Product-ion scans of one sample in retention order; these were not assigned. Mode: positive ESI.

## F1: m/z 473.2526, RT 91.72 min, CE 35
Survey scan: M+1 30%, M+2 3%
193.155 <1000>
199.014 <571>
245.153 <692>
273.279 <582>
286.297 <616>
296.223 <824>
297.244 <605>
311.287 <717>
314.288 <718>
315.296 <727>
339.224 <652>
340.394 <689>
381.204 <636>
455.407 <505>

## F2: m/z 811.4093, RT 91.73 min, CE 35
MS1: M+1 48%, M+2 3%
277.187 <62>
329.275 <84>
459.358 <53>
517.427 <49>
541.382 <44>
559.475 <65>
645.528 <57>
663.568 <127>
681.150 <56>
717.525 <158>
718.638 <51>
735.448 <71>
793.455 <1000>
794.602 <286>

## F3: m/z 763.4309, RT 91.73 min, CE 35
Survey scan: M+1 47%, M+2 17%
367.339 <22>
393.471 <82>
411.289 <1000>
435.330 <23>
521.431 <17>
585.614 <20>
617.660 <12>
701.786 <14>
703.650 <13>
719.436 <23>
744.546 <27>
745.519 <91>

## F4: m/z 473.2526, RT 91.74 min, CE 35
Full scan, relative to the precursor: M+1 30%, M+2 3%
193.079 <1000>
217.206 <502>
245.122 <798>
269.261 <568>
273.159 <653>
296.259 <779>
297.263 <575>
311.253 <528>
314.227 <844>
315.329 <771>
339.348 <578>
340.282 <957>
353.228 <584>
381.385 <525>

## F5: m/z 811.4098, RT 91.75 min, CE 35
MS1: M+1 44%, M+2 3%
329.265 <98>
459.366 <48>
483.572 <48>
498.513 <46>
515.290 <62>
517.540 <69>
645.440 <72>
647.061 <43>
663.546 <164>
681.340 <64>
717.491 <226>
735.621 <77>
792.757 <432>
793.514 <1000>

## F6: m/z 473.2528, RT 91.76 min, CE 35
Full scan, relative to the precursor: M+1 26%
193.070 <900>
217.110 <537>
227.138 <508>
245.129 <635>
247.242 <539>
269.214 <585>
273.211 <782>
296.281 <902>
297.268 <679>
314.280 <667>
315.264 <645>
340.273 <1000>
381.381 <674>
455.489 <729>

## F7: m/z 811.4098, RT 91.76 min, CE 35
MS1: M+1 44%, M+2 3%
277.119 <44>
329.286 <80>
515.498 <47>
517.455 <40>
541.685 <42>
559.285 <50>
645.475 <46>
663.396 <138>
664.427 <40>
717.539 <169>
718.601 <50>
735.396 <74>
793.473 <1000>
794.609 <425>

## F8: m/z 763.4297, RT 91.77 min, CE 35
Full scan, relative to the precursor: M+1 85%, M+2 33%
351.375 <15>
367.394 <17>
393.315 <73>
411.407 <1000>
435.385 <33>
511.357 <18>
563.461 <15>
585.420 <25>
702.532 <16>
717.599 <17>
719.835 <22>
727.362 <24>
744.541 <24>
745.531 <140>

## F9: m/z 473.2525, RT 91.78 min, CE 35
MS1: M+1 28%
165.009 <629>
193.207 <868>
245.132 <700>
273.226 <704>
296.237 <1000>
297.246 <670>
311.268 <654>
314.249 <785>
315.339 <816>
339.392 <832>
340.355 <936>
367.214 <744>
381.348 <620>
455.352 <666>

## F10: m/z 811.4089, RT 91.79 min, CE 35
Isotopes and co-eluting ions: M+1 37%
277.144 <45>
329.266 <52>
498.530 <39>
515.440 <47>
517.541 <41>
541.421 <45>
559.532 <41>
645.448 <61>
647.545 <44>
663.549 <129>
717.580 <129>
735.476 <91>
792.542 <128>
793.574 <1000>

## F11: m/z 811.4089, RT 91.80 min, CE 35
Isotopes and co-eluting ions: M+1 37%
329.151 <72>
515.411 <77>
645.394 <85>
647.608 <42>
663.425 <167>
664.537 <54>
681.254 <100>
717.541 <138>
718.484 <80>
735.464 <63>
736.398 <52>
775.642 <61>
793.466 <1000>
794.490 <426>

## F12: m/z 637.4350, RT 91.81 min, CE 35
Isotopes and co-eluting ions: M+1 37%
411.358 <18>
425.660 <20>
427.251 <1000>
427.864 <26>
465.431 <16>
493.491 <23>
494.525 <69>
495.421 <16>
535.651 <16>
577.511 <17>
592.413 <26>
605.514 <22>
618.563 <108>
619.613 <107>

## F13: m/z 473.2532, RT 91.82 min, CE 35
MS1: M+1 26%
193.192 <1000>
245.176 <815>
247.191 <676>
269.314 <519>
273.236 <703>
286.287 <590>
296.334 <892>
297.305 <568>
311.361 <509>
314.280 <738>
315.336 <621>
339.333 <672>
340.283 <736>
455.412 <729>

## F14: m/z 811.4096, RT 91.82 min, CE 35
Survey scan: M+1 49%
277.035 <58>
329.233 <70>
483.492 <54>
497.574 <47>
498.531 <90>
541.573 <65>
645.321 <50>
647.447 <52>
663.522 <160>
681.313 <82>
717.662 <171>
735.682 <73>
792.630 <192>
793.587 <1000>

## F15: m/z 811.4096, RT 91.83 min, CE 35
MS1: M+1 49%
277.143 <43>
329.192 <49>
515.796 <47>
517.328 <43>
541.468 <66>
645.368 <82>
663.598 <134>
681.480 <55>
717.598 <127>
718.519 <57>
735.475 <61>
779.565 <43>
793.500 <1000>
794.482 <360>

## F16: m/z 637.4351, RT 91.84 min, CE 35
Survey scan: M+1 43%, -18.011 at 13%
314.370 <20>
359.194 <17>
409.350 <15>
426.377 <95>
427.352 <1000>
478.888 <14>
494.480 <68>
507.281 <17>
591.031 <14>
591.895 <16>
592.572 <17>
601.514 <14>
618.509 <137>
619.611 <113>

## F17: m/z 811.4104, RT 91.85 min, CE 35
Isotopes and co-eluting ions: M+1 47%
277.199 <80>
329.255 <78>
483.414 <93>
498.443 <94>
515.466 <65>
541.457 <98>
645.553 <72>
647.398 <66>
663.572 <168>
717.456 <234>
735.586 <130>
775.643 <70>
792.620 <321>
793.517 <1000>

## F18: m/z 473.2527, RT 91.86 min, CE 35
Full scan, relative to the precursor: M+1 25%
193.146 <757>
198.985 <544>
217.217 <536>
245.249 <557>
247.243 <559>
273.182 <904>
296.264 <741>
297.347 <581>
311.267 <500>
314.213 <608>
339.361 <555>
340.316 <590>
381.353 <579>
455.256 <1000>

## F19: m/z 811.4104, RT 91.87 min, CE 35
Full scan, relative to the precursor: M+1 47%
277.166 <58>
329.319 <76>
459.375 <65>
515.539 <54>
559.534 <59>
645.290 <73>
647.553 <49>
663.439 <138>
681.362 <82>
717.505 <160>
735.471 <68>
775.562 <68>
793.477 <1000>
794.561 <487>

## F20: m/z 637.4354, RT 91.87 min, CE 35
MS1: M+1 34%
309.253 <18>
426.453 <125>
427.383 <1000>
494.582 <70>
495.555 <23>
574.732 <21>
576.788 <18>
590.934 <49>
592.199 <40>
600.743 <29>
601.738 <20>
605.681 <24>
618.567 <101>
619.463 <150>

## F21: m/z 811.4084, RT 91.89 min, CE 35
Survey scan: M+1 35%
277.180 <47>
497.488 <46>
515.426 <63>
559.595 <51>
645.418 <71>
647.521 <70>
663.358 <172>
681.351 <54>
717.585 <203>
735.583 <81>
749.561 <43>
775.347 <54>
792.557 <185>
793.486 <1000>

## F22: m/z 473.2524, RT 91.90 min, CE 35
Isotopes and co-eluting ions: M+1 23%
193.129 <705>
227.105 <453>
245.176 <502>
273.245 <485>
286.289 <396>
296.265 <547>
311.270 <477>
315.327 <403>
339.336 <401>
340.390 <684>
353.262 <445>
381.296 <518>
454.518 <445>
455.352 <1000>

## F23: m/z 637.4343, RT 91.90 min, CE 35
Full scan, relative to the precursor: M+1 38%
405.240 <16>
424.982 <16>
426.282 <103>
427.337 <1000>
470.665 <20>
494.307 <65>
507.431 <15>
577.567 <20>
579.489 <23>
591.464 <35>
592.461 <23>
601.280 <30>
618.441 <143>
619.468 <163>

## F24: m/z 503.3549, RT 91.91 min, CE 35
271.236 <76>
273.241 <91>
281.151 <96>
311.328 <151>
331.306 <383>
368.842 <70>
389.439 <497>
390.388 <100>
415.324 <179>
427.330 <82>
445.487 <212>
457.247 <113>
484.473 <897>
485.480 <1000>

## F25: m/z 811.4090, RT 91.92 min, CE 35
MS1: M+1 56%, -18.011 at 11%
311.331 <58>
329.212 <100>
497.664 <61>
498.562 <68>
541.494 <77>
645.569 <61>
663.472 <175>
681.408 <52>
717.501 <251>
735.659 <53>
749.765 <58>
775.630 <56>
792.719 <312>
793.501 <1000>

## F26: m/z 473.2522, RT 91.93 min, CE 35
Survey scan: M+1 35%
193.185 <442>
245.285 <311>
273.196 <289>
286.280 <308>
287.254 <292>
296.248 <296>
297.303 <291>
311.180 <517>
314.312 <432>
339.271 <466>
340.349 <276>
381.444 <335>
454.549 <443>
455.399 <1000>

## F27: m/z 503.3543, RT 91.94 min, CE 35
273.235 <124>
303.329 <76>
331.316 <267>
385.249 <130>
389.453 <356>
415.260 <122>
427.672 <125>
441.470 <108>
445.405 <286>
447.506 <78>
459.558 <76>
471.441 <94>
484.482 <1000>
485.450 <796>

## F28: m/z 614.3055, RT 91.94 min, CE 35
282.333 <369>
283.246 <234>
399.288 <228>
409.363 <201>
464.243 <170>
476.500 <152>
555.584 <203>
567.573 <498>
568.399 <1000>
571.440 <162>
576.150 <182>
577.574 <201>
595.467 <928>
596.473 <833>

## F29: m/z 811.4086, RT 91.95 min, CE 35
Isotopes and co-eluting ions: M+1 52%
329.192 <70>
498.551 <62>
517.426 <56>
559.423 <74>
645.537 <93>
663.304 <233>
680.861 <53>
681.522 <87>
717.483 <166>
735.481 <105>
749.412 <123>
775.510 <87>
792.410 <150>
793.586 <1000>

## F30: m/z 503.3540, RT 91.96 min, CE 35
273.151 <92>
281.122 <117>
331.259 <277>
389.372 <341>
399.361 <74>
415.262 <134>
427.366 <178>
445.479 <190>
447.545 <108>
457.506 <80>
467.448 <106>
471.264 <74>
484.471 <1000>
485.451 <690>

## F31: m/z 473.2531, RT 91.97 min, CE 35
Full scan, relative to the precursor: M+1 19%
193.157 <290>
217.100 <244>
244.965 <297>
287.261 <229>
296.286 <272>
311.294 <270>
315.264 <344>
339.276 <297>
340.315 <267>
381.365 <380>
409.405 <229>
427.350 <286>
441.371 <260>
455.420 <1000>

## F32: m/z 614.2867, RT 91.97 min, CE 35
511.379 <201>
513.261 <109>
539.651 <99>
552.588 <201>
554.441 <129>
564.459 <118>
567.622 <471>
568.327 <1000>
569.611 <113>
579.342 <108>
585.182 <103>
595.559 <865>
596.452 <428>
597.115 <94>

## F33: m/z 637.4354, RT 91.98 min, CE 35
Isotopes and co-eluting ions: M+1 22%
407.365 <37>
426.892 <414>
427.520 <1000>
471.438 <34>
506.943 <54>
579.595 <43>
591.278 <66>
592.378 <41>
593.498 <46>
601.497 <37>
605.356 <36>
618.638 <269>
619.549 <183>
620.219 <35>

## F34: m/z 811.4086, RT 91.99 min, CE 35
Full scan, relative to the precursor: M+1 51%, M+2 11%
315.123 <52>
329.253 <68>
498.299 <104>
515.380 <57>
645.593 <52>
647.463 <85>
663.416 <113>
681.257 <128>
717.456 <108>
735.497 <138>
753.029 <47>
775.592 <52>
792.574 <338>
793.455 <1000>

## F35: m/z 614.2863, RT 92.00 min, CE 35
282.321 <139>
357.154 <103>
451.360 <140>
491.470 <108>
555.333 <184>
566.601 <122>
567.773 <406>
568.476 <1000>
569.510 <130>
577.574 <216>
590.538 <113>
595.612 <519>
596.490 <520>
604.672 <114>

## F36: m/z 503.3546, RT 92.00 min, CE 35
273.283 <146>
311.340 <63>
331.292 <227>
389.327 <294>
390.390 <66>
391.263 <72>
415.429 <111>
427.517 <118>
446.660 <65>
457.199 <63>
459.412 <57>
471.200 <73>
484.527 <1000>
485.546 <771>

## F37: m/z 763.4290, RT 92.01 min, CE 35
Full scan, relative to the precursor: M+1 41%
393.418 <69>
411.294 <1000>
549.735 <27>
567.519 <30>
585.324 <28>
615.681 <24>
617.491 <29>
631.461 <30>
701.918 <23>
717.478 <25>
719.196 <42>
719.800 <40>
745.197 <129>
745.847 <172>

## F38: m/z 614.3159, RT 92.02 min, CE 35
467.875 <99>
509.610 <138>
519.960 <86>
553.577 <112>
567.714 <281>
568.392 <1000>
569.499 <107>
576.991 <102>
578.693 <87>
581.433 <86>
586.278 <114>
595.426 <451>
596.432 <433>
597.319 <99>

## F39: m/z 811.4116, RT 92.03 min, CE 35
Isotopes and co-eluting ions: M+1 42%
277.188 <66>
329.283 <88>
335.225 <66>
483.321 <129>
497.417 <88>
498.502 <91>
501.518 <125>
645.317 <164>
663.392 <264>
681.222 <66>
717.428 <144>
735.544 <140>
792.836 <734>
793.643 <1000>

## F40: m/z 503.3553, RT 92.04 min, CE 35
281.014 <63>
311.144 <61>
331.348 <161>
369.397 <68>
389.458 <294>
403.242 <62>
427.249 <83>
429.194 <61>
445.467 <246>
447.402 <81>
467.399 <58>
471.491 <91>
484.540 <1000>
485.494 <688>

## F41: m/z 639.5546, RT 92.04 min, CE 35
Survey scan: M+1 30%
369.361 <136>
371.305 <154>
387.206 <232>
389.427 <517>
406.903 <506>
427.164 <198>
428.458 <277>
429.339 <141>
579.172 <114>
607.681 <132>
611.462 <154>
620.698 <314>
621.532 <1000>
622.369 <168>

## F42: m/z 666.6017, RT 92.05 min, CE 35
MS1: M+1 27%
255.032 <79>
452.165 <97>
518.487 <148>
536.608 <119>
537.753 <94>
591.560 <214>
592.676 <1000>
603.272 <221>
604.541 <618>
609.658 <83>
621.561 <231>
634.547 <140>
642.713 <97>
648.507 <862>

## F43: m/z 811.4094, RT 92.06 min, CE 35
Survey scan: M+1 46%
329.319 <83>
569.585 <91>
577.382 <77>
645.333 <93>
663.050 <146>
663.737 <131>
680.747 <100>
717.620 <208>
749.464 <71>
751.656 <79>
765.503 <89>
775.513 <87>
792.788 <365>
793.563 <1000>

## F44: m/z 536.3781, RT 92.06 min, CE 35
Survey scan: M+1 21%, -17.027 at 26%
271.294 <71>
318.305 <73>
342.350 <88>
357.188 <117>
418.380 <76>
475.500 <167>
476.879 <73>
491.711 <103>
502.337 <69>
505.142 <107>
507.745 <77>
517.571 <517>
518.531 <1000>
519.499 <89>

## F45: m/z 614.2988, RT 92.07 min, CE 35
307.149 <64>
363.194 <67>
500.683 <78>
509.702 <76>
539.531 <65>
551.678 <70>
567.618 <201>
568.351 <1000>
569.596 <122>
575.307 <61>
577.888 <136>
595.634 <388>
596.448 <219>
597.535 <127>

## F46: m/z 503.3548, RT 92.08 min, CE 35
273.172 <99>
281.210 <87>
331.367 <292>
340.843 <91>
389.332 <268>
415.378 <237>
427.492 <73>
429.303 <67>
443.413 <67>
445.517 <158>
447.366 <103>
457.316 <77>
484.484 <1000>
485.423 <906>

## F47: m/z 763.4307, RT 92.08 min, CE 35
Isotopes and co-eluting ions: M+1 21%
393.382 <55>
410.346 <50>
411.408 <1000>
551.665 <37>
585.572 <49>
587.423 <30>
617.545 <30>
690.203 <30>
701.557 <45>
702.811 <53>
717.735 <29>
727.550 <38>
744.648 <61>
745.635 <205>

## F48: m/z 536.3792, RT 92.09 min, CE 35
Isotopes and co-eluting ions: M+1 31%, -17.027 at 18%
365.346 <76>
448.421 <89>
462.455 <102>
473.751 <123>
475.029 <179>
476.105 <223>
479.727 <111>
491.484 <86>
500.812 <181>
501.576 <214>
504.855 <105>
505.600 <100>
517.462 <961>
518.450 <1000>

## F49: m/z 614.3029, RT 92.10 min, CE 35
282.783 <61>
295.202 <47>
415.044 <55>
453.317 <55>
476.444 <47>
517.888 <56>
520.062 <68>
553.404 <95>
568.283 <1000>
569.456 <57>
577.308 <82>
583.318 <92>
595.436 <354>
596.526 <364>

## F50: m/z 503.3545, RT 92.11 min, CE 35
238.149 <58>
273.167 <70>
281.043 <91>
311.370 <71>
331.351 <197>
389.433 <133>
415.298 <70>
443.282 <91>
445.334 <95>
448.365 <71>
457.270 <78>
467.356 <64>
484.473 <1000>
485.553 <554>

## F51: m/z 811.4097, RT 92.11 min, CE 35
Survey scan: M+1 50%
459.317 <69>
498.448 <76>
517.310 <53>
535.548 <56>
559.607 <116>
645.488 <75>
662.889 <62>
663.687 <126>
680.657 <68>
681.563 <54>
717.371 <121>
735.541 <89>
766.038 <69>
793.366 <1000>

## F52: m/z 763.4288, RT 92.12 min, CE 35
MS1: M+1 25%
410.492 <110>
411.430 <1000>
511.396 <31>
547.456 <51>
551.508 <43>
585.329 <46>
589.687 <40>
703.674 <38>
717.623 <33>
719.612 <60>
727.542 <85>
735.613 <32>
744.541 <81>
745.550 <235>

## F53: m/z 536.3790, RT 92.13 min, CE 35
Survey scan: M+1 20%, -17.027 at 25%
357.013 <104>
465.359 <82>
473.382 <88>
475.403 <221>
476.488 <175>
490.703 <231>
491.578 <86>
495.202 <94>
500.505 <87>
501.208 <128>
505.193 <612>
508.682 <77>
517.504 <717>
518.507 <1000>

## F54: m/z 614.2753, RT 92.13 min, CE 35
402.304 <65>
441.455 <127>
483.504 <119>
509.951 <84>
513.571 <81>
525.684 <71>
547.414 <67>
553.455 <127>
555.518 <116>
567.626 <198>
568.350 <1000>
595.469 <411>
596.507 <298>
597.442 <74>

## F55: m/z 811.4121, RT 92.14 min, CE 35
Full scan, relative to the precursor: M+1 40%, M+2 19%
329.310 <71>
483.532 <82>
497.289 <84>
501.518 <68>
519.492 <72>
533.568 <88>
663.436 <85>
680.353 <76>
681.469 <105>
689.539 <81>
717.534 <163>
735.526 <65>
792.782 <406>
793.566 <1000>

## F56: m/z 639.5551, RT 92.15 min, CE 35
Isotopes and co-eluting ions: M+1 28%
369.228 <63>
371.417 <200>
387.071 <110>
389.303 <521>
406.345 <78>
406.994 <326>
428.086 <114>
579.838 <79>
593.467 <68>
603.232 <134>
607.526 <111>
611.633 <227>
620.737 <337>
621.584 <1000>

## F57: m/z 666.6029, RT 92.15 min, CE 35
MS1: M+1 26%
465.465 <95>
536.456 <189>
538.417 <103>
577.890 <91>
578.609 <130>
592.609 <363>
604.363 <341>
618.632 <137>
621.282 <108>
622.693 <171>
630.915 <176>
638.456 <163>
648.573 <1000>
649.660 <259>

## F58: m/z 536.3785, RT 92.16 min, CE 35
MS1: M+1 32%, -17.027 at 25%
336.343 <102>
435.401 <118>
447.477 <133>
462.236 <91>
475.452 <117>
477.413 <229>
490.519 <82>
491.746 <81>
500.692 <117>
501.471 <140>
505.210 <859>
517.418 <936>
518.490 <1000>
519.376 <160>

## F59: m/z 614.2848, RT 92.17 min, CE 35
237.205 <65>
425.104 <94>
511.393 <88>
554.826 <83>
567.639 <325>
568.341 <1000>
569.378 <135>
576.991 <162>
578.290 <100>
583.448 <59>
594.944 <90>
595.561 <483>
596.471 <287>
597.653 <147>

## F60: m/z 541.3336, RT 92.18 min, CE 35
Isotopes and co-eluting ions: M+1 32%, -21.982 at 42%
185.082 <34>
203.045 <78>
259.241 <136>
353.298 <53>
379.316 <43>
411.216 <36>
467.251 <36>
481.363 <98>
483.384 <45>
495.577 <36>
505.413 <38>
509.069 <72>
523.354 <1000>
524.450 <76>

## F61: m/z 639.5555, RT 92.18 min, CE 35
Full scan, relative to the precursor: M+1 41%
219.083 <97>
301.276 <82>
371.274 <171>
387.314 <210>
389.287 <611>
407.224 <370>
428.363 <131>
575.055 <78>
580.727 <76>
603.661 <75>
607.815 <119>
611.658 <139>
620.559 <214>
621.595 <1000>

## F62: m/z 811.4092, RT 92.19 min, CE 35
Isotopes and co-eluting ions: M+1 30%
277.131 <58>
497.776 <108>
501.482 <92>
515.312 <88>
541.647 <78>
645.756 <56>
663.396 <103>
680.503 <80>
681.386 <137>
717.648 <82>
734.488 <66>
735.468 <82>
792.783 <333>
793.518 <1000>

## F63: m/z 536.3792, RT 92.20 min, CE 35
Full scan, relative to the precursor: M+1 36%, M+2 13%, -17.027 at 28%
425.508 <110>
475.452 <159>
476.313 <137>
477.575 <168>
483.165 <93>
489.584 <84>
491.326 <112>
494.432 <141>
500.663 <109>
504.729 <225>
505.362 <1000>
517.472 <630>
518.536 <931>
519.461 <130>

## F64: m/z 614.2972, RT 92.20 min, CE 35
309.281 <66>
539.386 <95>
553.319 <70>
554.506 <84>
555.536 <66>
556.555 <68>
567.609 <367>
568.324 <1000>
577.238 <196>
578.358 <105>
585.733 <85>
595.538 <430>
596.414 <347>
597.353 <88>

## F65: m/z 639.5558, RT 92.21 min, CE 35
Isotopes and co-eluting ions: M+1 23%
205.010 <170>
369.365 <112>
371.361 <259>
387.292 <284>
388.393 <178>
389.420 <783>
407.324 <270>
428.391 <114>
558.444 <102>
579.404 <129>
602.947 <119>
611.735 <188>
620.940 <655>
621.739 <1000>

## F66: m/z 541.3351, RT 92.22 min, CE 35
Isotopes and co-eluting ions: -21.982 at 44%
203.139 <118>
259.206 <215>
288.223 <65>
353.232 <67>
373.345 <54>
395.401 <58>
446.805 <53>
477.514 <67>
481.458 <83>
505.447 <82>
509.278 <50>
522.515 <157>
523.423 <1000>
524.413 <108>

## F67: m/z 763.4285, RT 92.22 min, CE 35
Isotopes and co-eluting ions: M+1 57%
365.005 <23>
393.429 <90>
410.388 <94>
411.424 <1000>
511.492 <51>
585.486 <67>
617.657 <35>
689.939 <24>
703.649 <47>
717.514 <21>
719.666 <63>
727.553 <35>
744.667 <66>
745.467 <169>

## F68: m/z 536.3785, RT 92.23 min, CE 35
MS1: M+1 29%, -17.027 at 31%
357.212 <66>
383.245 <59>
385.157 <110>
399.337 <107>
474.670 <59>
476.571 <67>
477.483 <94>
478.418 <78>
487.309 <55>
491.478 <60>
492.449 <60>
505.252 <1000>
517.386 <287>
518.528 <329>

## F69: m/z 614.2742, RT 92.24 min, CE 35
423.094 <68>
453.242 <92>
475.481 <89>
483.318 <83>
539.210 <124>
553.474 <144>
554.610 <65>
555.489 <71>
568.132 <1000>
577.570 <114>
578.455 <65>
595.449 <375>
596.311 <240>
597.158 <106>

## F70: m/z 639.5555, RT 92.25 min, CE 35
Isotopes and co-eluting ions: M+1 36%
369.299 <79>
371.326 <144>
387.208 <231>
388.448 <69>
389.280 <465>
406.434 <267>
407.146 <259>
428.274 <68>
551.492 <92>
605.424 <85>
611.803 <120>
620.486 <127>
621.521 <1000>
622.253 <71>

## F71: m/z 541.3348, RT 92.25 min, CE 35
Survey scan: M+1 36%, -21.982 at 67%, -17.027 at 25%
202.985 <123>
259.214 <152>
308.859 <52>
311.306 <58>
351.327 <56>
365.282 <46>
379.312 <80>
467.539 <46>
481.178 <72>
495.325 <120>
509.539 <54>
522.434 <105>
523.406 <1000>
524.415 <135>

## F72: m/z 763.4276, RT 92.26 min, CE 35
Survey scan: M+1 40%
367.328 <22>
393.343 <79>
411.332 <1000>
511.427 <28>
541.652 <21>
551.578 <24>
584.621 <33>
585.565 <44>
615.596 <35>
617.665 <22>
701.569 <100>
719.558 <76>
744.744 <32>
745.630 <263>

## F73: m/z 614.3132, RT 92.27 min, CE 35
309.295 <82>
331.280 <63>
497.433 <63>
525.644 <78>
541.505 <66>
553.690 <63>
568.204 <1000>
572.947 <61>
576.317 <81>
577.533 <129>
581.761 <85>
595.427 <322>
596.420 <257>
597.481 <86>

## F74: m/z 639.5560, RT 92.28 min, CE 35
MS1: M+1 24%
371.242 <122>
387.197 <188>
389.366 <690>
407.101 <357>
428.426 <65>
467.378 <67>
551.522 <83>
579.541 <83>
581.694 <92>
593.746 <66>
607.807 <82>
611.684 <220>
620.877 <426>
621.631 <1000>

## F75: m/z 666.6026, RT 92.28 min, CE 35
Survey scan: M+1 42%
521.783 <139>
536.268 <214>
547.620 <96>
579.370 <99>
592.680 <184>
604.503 <325>
606.484 <117>
620.885 <100>
622.659 <120>
643.194 <110>
648.542 <1000>
649.465 <218>
652.555 <127>
657.503 <183>

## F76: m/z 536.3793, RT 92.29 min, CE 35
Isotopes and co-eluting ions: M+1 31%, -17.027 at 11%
263.140 <51>
265.157 <61>
383.166 <53>
385.143 <57>
398.944 <74>
477.455 <76>
478.553 <56>
487.263 <65>
490.308 <52>
491.444 <49>
504.709 <85>
505.313 <1000>
517.484 <251>
518.434 <308>

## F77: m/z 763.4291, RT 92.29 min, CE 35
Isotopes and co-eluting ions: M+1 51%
393.451 <81>
411.375 <1000>
511.501 <34>
551.487 <26>
565.584 <35>
567.433 <35>
585.492 <95>
690.273 <34>
701.642 <31>
703.796 <25>
719.572 <44>
727.395 <41>
744.738 <94>
745.706 <268>

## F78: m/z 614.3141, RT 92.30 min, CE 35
349.242 <88>
509.498 <78>
539.564 <83>
549.892 <123>
553.362 <143>
568.141 <1000>
569.182 <148>
572.780 <74>
575.550 <84>
577.412 <207>
584.430 <134>
595.668 <518>
596.501 <250>
597.316 <77>

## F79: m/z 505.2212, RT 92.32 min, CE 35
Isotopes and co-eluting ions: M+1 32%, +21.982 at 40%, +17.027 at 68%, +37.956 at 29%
215.100 <135>
223.233 <108>
245.018 <248>
263.027 <302>
381.191 <156>
383.229 <455>
399.182 <217>
431.370 <117>
445.473 <91>
447.467 <341>
459.248 <155>
486.491 <437>
487.361 <1000>
495.762 <176>

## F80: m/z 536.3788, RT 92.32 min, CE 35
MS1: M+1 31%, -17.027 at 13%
265.283 <36>
316.332 <37>
385.221 <111>
399.235 <53>
474.919 <35>
475.669 <35>
476.812 <33>
489.556 <33>
490.476 <35>
500.072 <36>
505.322 <1000>
517.477 <162>
518.504 <264>
519.314 <70>

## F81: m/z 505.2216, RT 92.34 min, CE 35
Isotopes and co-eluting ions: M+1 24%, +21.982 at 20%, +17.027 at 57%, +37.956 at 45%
215.048 <150>
223.242 <199>
245.111 <322>
263.098 <367>
369.337 <162>
381.173 <234>
383.268 <747>
399.089 <316>
431.351 <178>
445.350 <220>
447.521 <501>
477.008 <216>
486.657 <647>
487.424 <1000>

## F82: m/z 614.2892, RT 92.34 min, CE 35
283.279 <176>
483.528 <189>
509.338 <180>
553.391 <163>
554.375 <206>
555.619 <174>
567.832 <901>
568.517 <781>
578.485 <163>
581.420 <219>
585.099 <148>
595.496 <1000>
596.405 <582>
597.305 <338>

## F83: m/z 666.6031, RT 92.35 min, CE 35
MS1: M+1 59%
368.925 <132>
391.338 <135>
498.553 <154>
536.506 <256>
579.405 <174>
587.592 <141>
592.674 <438>
604.745 <142>
606.449 <215>
620.344 <123>
624.931 <200>
648.051 <182>
648.659 <1000>
649.544 <287>

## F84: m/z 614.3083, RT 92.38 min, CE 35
292.819 <132>
425.444 <125>
489.990 <155>
509.699 <258>
553.526 <185>
554.554 <130>
555.455 <141>
567.751 <633>
568.428 <640>
577.271 <184>
581.497 <129>
595.526 <797>
596.505 <1000>
597.727 <130>

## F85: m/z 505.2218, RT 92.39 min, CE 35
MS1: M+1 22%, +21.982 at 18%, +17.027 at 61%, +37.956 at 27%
185.084 <242>
223.169 <169>
244.937 <246>
263.195 <361>
369.279 <207>
381.339 <224>
383.206 <837>
399.185 <344>
445.481 <208>
446.878 <142>
447.519 <224>
461.280 <148>
477.537 <125>
487.382 <1000>

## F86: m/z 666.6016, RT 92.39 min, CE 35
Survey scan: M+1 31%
335.279 <183>
488.686 <157>
536.729 <262>
592.607 <253>
604.626 <364>
606.474 <168>
618.520 <211>
620.375 <249>
630.551 <153>
634.340 <229>
639.609 <224>
648.135 <845>
648.786 <1000>
649.953 <175>

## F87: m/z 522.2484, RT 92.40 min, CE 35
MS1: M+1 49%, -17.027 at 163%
185.133 <160>
293.273 <94>
301.130 <125>
339.340 <100>
375.413 <132>
433.440 <128>
447.384 <73>
461.216 <166>
462.656 <112>
463.341 <140>
485.407 <77>
490.965 <115>
503.473 <924>
505.288 <1000>

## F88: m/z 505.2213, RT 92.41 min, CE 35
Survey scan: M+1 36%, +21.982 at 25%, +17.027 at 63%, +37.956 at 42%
185.007 <116>
214.945 <91>
223.250 <94>
245.163 <198>
263.149 <243>
369.374 <100>
381.348 <101>
383.324 <444>
399.293 <189>
445.392 <195>
447.427 <257>
459.432 <93>
486.491 <220>
487.331 <1000>

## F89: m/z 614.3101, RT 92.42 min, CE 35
323.231 <116>
445.763 <135>
481.529 <113>
539.293 <165>
544.994 <114>
551.343 <207>
553.331 <251>
556.216 <123>
567.606 <454>
568.357 <1000>
578.622 <165>
595.511 <897>
596.516 <994>
597.363 <208>

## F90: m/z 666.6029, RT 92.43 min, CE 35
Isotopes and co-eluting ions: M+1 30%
415.335 <135>
518.449 <124>
536.402 <226>
537.552 <93>
538.496 <114>
568.453 <111>
592.639 <213>
602.413 <102>
606.902 <129>
608.323 <179>
617.838 <107>
648.556 <1000>
649.711 <115>
656.873 <156>

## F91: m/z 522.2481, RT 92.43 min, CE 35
185.128 <137>
293.255 <125>
301.119 <100>
384.955 <62>
433.665 <66>
461.403 <121>
462.472 <94>
463.408 <109>
464.516 <47>
476.507 <46>
503.461 <770>
504.578 <846>
505.288 <1000>
506.305 <48>

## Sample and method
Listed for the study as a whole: Petroselinum crispum, blank sample
Mass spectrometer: LTQ-FT (Thermo Fisher Scientific)
This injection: treatment: cultivation shelf grown, 15N labeled; organism: Petroselinum crispum; cultivar: Paramount; tissue: root
Study: LC-MS analysis of parsley
